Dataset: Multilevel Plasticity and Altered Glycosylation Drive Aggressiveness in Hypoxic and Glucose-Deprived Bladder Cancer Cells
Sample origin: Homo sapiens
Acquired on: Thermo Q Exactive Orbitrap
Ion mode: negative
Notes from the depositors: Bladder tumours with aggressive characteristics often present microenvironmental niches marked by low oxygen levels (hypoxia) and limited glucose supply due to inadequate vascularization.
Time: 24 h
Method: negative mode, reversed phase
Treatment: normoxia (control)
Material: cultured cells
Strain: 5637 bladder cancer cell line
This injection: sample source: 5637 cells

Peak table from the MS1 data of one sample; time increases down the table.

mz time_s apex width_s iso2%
146.9076 800 1.3e6 117 -
134.8939 802 6.3e6 11 -
146.0101 806 9.3e6 13 -
144.9911 806 7.6e6 11 -
135.9443 806 2.9e6 5 -
158.9112 806 2.0e6 12 -
134.8939 811 5.6e6 8 -
144.9911 815 8.0e6 8 -
135.9444 815 3.7e6 8 -
143.9008 816 2.9e6 45 -
146.9076 819 1.3e6 5 -
160.9109 823 1.9e6 125 -
144.9911 824 7.7e6 15 -
146.9077 827 1.3e6 9 -
135.9443 831 4.4e6 19 -
139.0063 831 1.6e6 104 -
124.9906 831 7.0e5 165 -
248.0806 834 6.5e5 17 -
146.0101 835 9.0e6 19 -
144.9911 835 8.0e6 20 -
158.9112 835 2.1e6 9 -
134.8939 839 6.1e6 19 -
125.9280 840 2.8e6 93 -
146.9077 846 1.4e6 25 -
182.9883 850 4.9e6 96 -
135.9443 852 4.6e6 19 -
158.9749 852 2.1e6 39 -
160.9109 852 2.0e6 23 -
146.9077 861 1.4e6 12 -
134.8939 869 5.6e6 21 -
160.9109 872 2.0e6 5 -
146.9077 872 1.5e6 9 -
337.3123 873 7.4e5 16 -
158.9112 876 2.2e6 36 -
146.0101 880 8.8e6 19 -
118.0038 880 1.5e6 62 -
146.9077 884 1.5e6 11 -
144.9911 890 4.5e6 9 -
135.9443 891 3.1e6 8 -
158.9112 891 2.0e6 8 -
158.9749 892 2.1e6 9 -
160.9109 892 2.0e6 12 -
134.8939 895 5.0e6 39 -
146.9077 895 1.4e6 25 -
148.9059 895 6.8e5 76 -
146.0101 908 8.4e6 29 -
144.9911 908 4.6e6 16 -
158.9112 908 2.3e6 17 -
139.0063 908 1.7e6 25 -
727.5312 908 6.7e5 181 -
135.9444 910 3.7e6 33 -
158.9749 910 2.5e6 16 -
143.9008 910 2.3e6 41 -
160.9109 910 2.1e6 12 -
883.5378 910 1.1e6 55 -
701.5152 910 6.6e5 169 -
144.9912 915 4.2e6 17 -
146.9652 916 8.3e6 149 -
146.9077 916 1.4e6 9 -
160.9109 918 2.0e6 17 -
465.3057 919 2.7e6 29 4
158.9112 919 2.1e6 8 -
804.5792 919 6.9e5 146 -
158.9113 926 2.2e6 9 -
146.0102 927 7.5e6 9 -
885.5528 927 8.1e5 128 -
129.9750 930 4.9e6 4 -
102.9559 930 1.5e6 7 -
112.9847 931 5.4e7 5 4
242.9440 931 3.4e7 5 -
158.9780 931 3.0e7 5 14
146.9077 931 2.2e7 5 -
310.9319 931 1.8e7 4 -
378.9195 931 1.6e7 4 -
226.9662 931 1.3e7 4 13
248.9611 931 1.1e7 4 -
123.9012 931 1.0e7 6 -
148.9059 931 9.5e6 5 -
446.9072 931 7.9e6 4 -
362.9421 931 7.2e6 4 12
294.9541 931 7.2e6 4 12
508.8775 931 6.5e6 4 -
155.8736 931 6.1e6 5 -
178.8801 931 6.0e6 5 -
125.8992 931 5.2e6 5 -
576.8655 931 4.7e6 4 -
393.8949 931 4.4e6 5 -
356.9250 931 3.9e6 5 12
157.8715 931 3.8e6 5 -
424.9128 931 3.5e6 4 -
159.9787 931 3.4e6 6 -
114.9354 931 2.5e6 5 -
492.9005 931 2.5e6 4 -
180.8786 931 2.4e6 5 -
644.8530 931 2.3e6 4 -
560.8882 931 1.7e6 4 -
127.8965 931 1.6e6 5 -
523.8532 931 1.5e6 5 -
116.9335 931 1.3e6 5 -
462.8801 931 1.0e6 7 -
